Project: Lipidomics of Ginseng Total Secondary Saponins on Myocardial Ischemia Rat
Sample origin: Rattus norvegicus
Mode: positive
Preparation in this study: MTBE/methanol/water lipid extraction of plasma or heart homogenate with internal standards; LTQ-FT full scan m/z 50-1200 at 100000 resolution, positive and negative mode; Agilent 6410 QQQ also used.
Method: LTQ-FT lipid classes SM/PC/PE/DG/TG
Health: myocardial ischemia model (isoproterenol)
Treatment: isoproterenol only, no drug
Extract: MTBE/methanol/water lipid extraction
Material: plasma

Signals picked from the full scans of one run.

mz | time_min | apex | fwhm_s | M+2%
679.512 | 3.29 | 4.3e4 | 4 | -
701.494 | 3.29 | 3.9e4 | 7 | 5
696.538 | 3.29 | 6.1e3 | 4 | -
814.578 | 3.39 | 2.4e4 | 8 | -
792.596 | 3.39 | 8.7e3 | 4 | -
814.578 | 5.68 | 1.7e4 | 16 | -
426.321 | 5.72 | 4.6e4 | 7 | -
680.515 | 5.72 | 7.5e3 | 14 | -
792.596 | 5.72 | 6.7e3 | 10 | -
815.581 | 5.77 | 8.0e3 | 15 | -
594.160 | 6.41 | 6.0e4 | 7 | 3
577.134 | 6.41 | 7.7e3 | 5 | -
468.309 | 6.99 | 2.5e4 | 5 | -
542.324 | 7.10 | 9.6e3 | 7 | -
478.322 | 7.21 | 1.4e4 | 5 | -
518.324 | 7.21 | 1.4e4 | 7 | -
494.324 | 7.33 | 1.0e5 | 8 | 3
516.306 | 7.33 | 8.5e3 | 6 | -
638.329 | 7.39 | 6.2e3 | 5 | -
701.493 | 7.41 | 5.1e4 | 43 | -
814.577 | 7.41 | 3.2e4 | 24 | -
569.343 | 7.46 | 1.9e4 | 5 | -
520.340 | 7.48 | 3.6e5 | 7 | -
542.322 | 7.49 | 2.5e4 | 6 | -
544.340 | 7.52 | 4.3e5 | 6 | -
482.324 | 7.52 | 7.9e4 | 6 | -
566.322 | 7.52 | 2.2e4 | 5 | -
792.596 | 7.52 | 1.2e4 | 14 | -
679.511 | 7.54 | 2.3e4 | 33 | -
568.340 | 7.60 | 3.4e5 | 5 | -
590.321 | 7.60 | 2.2e4 | 3 | -
542.321 | 7.65 | 3.4e4 | 7 | -
520.340 | 7.67 | 1.1e6 | 7 | 5
1039.673 | 7.67 | 1.1e5 | 5 | -
1063.674 | 7.68 | 1.2e5 | 5 | -
1087.674 | 7.68 | 5.3e4 | 5 | -
544.324 | 7.68 | 2.5e4 | 5 | -
544.313 | 7.68 | 1.1e4 | 4 | -
520.305 | 7.70 | 7.8e3 | 9 | -
544.340 | 7.71 | 1.4e6 | 6 | 4
566.322 | 7.73 | 4.1e4 | 8 | -
478.293 | 7.76 | 1.3e4 | 4 | -
496.340 | 7.85 | 1.1e6 | 7 | 2
991.673 | 7.85 | 1.0e5 | 5 | 12
508.340 | 7.85 | 1.0e4 | 8 | -
497.331 | 7.90 | 7.0e3 | 8 | -
570.355 | 7.91 | 2.6e4 | 6 | -
701.493 | 7.95 | 3.5e4 | 6 | -
814.578 | 7.95 | 2.7e4 | 6 | -
679.511 | 7.96 | 3.6e4 | 10 | -
792.596 | 7.96 | 1.4e4 | 10 | -
518.322 | 8.04 | 9.8e4 | 17 | -
496.340 | 8.06 | 3.8e6 | 9 | -
992.584 | 8.06 | 2.0e4 | 10 | -
991.672 | 8.07 | 1.1e6 | 6 | 17
546.355 | 8.09 | 2.1e4 | 12 | -
496.350 | 8.09 | 1.8e4 | 8 | -
496.421 | 8.09 | 9.3e3 | 7 | -
498.347 | 8.10 | 9.5e4 | 7 | -
496.320 | 8.10 | 3.1e4 | 10 | -
1013.655 | 8.10 | 3.0e4 | 8 | -
496.325 | 8.10 | 2.6e4 | 12 | -
496.301 | 8.10 | 1.7e4 | 6 | -
496.359 | 8.12 | 2.9e4 | 10 | -
496.400 | 8.12 | 1.2e4 | 9 | -
496.373 | 8.12 | 8.5e3 | 6 | -
570.355 | 8.21 | 1.6e4 | 4 | -
701.493 | 8.26 | 2.8e4 | 10 | -
814.577 | 8.26 | 2.4e4 | 10 | -
426.358 | 8.26 | 1.2e4 | 6 | -
522.340 | 8.29 | 1.1e4 | 11 | -
793.600 | 8.32 | 1.0e4 | 12 | -
522.355 | 8.34 | 1.2e6 | 9 | 3
544.337 | 8.34 | 7.4e4 | 9 | -
1043.704 | 8.35 | 4.5e4 | 7 | -
522.331 | 8.37 | 9.3e3 | 8 | -
482.361 | 8.45 | 1.1e5 | 6 | -
548.371 | 8.45 | 7.8e3 | 6 | -
480.345 | 8.46 | 4.8e4 | 5 | -
480.309 | 8.46 | 1.4e4 | 4 | -
403.233 | 8.48 | 5.4e4 | 8 | -
572.371 | 8.48 | 1.9e4 | 6 | -
426.218 | 8.50 | 7.9e3 | 8 | -
827.440 | 8.53 | 2.5e4 | 9 | -
425.215 | 8.54 | 3.2e4 | 9 | -
510.355 | 8.61 | 2.0e5 | 6 | 3
532.337 | 8.63 | 1.6e4 | 6 | -
548.371 | 8.64 | 4.4e4 | 7 | -
425.215 | 8.68 | 1.1e4 | 15 | -
702.497 | 8.69 | 2.0e4 | 29 | -
508.376 | 8.71 | 7.5e4 | 6 | 3
530.358 | 8.71 | 6.1e3 | 4 | -
506.361 | 8.73 | 6.4e3 | 6 | -
701.493 | 8.75 | 4.6e4 | 27 | -
814.578 | 8.85 | 2.7e4 | 29 | -
793.599 | 8.87 | 8.9e3 | 4 | -
524.371 | 8.94 | 1.4e6 | 7 | 3
1047.736 | 8.94 | 7.0e4 | 6 | 22
546.353 | 8.95 | 7.3e4 | 9 | -
679.511 | 8.98 | 3.4e4 | 19 | -
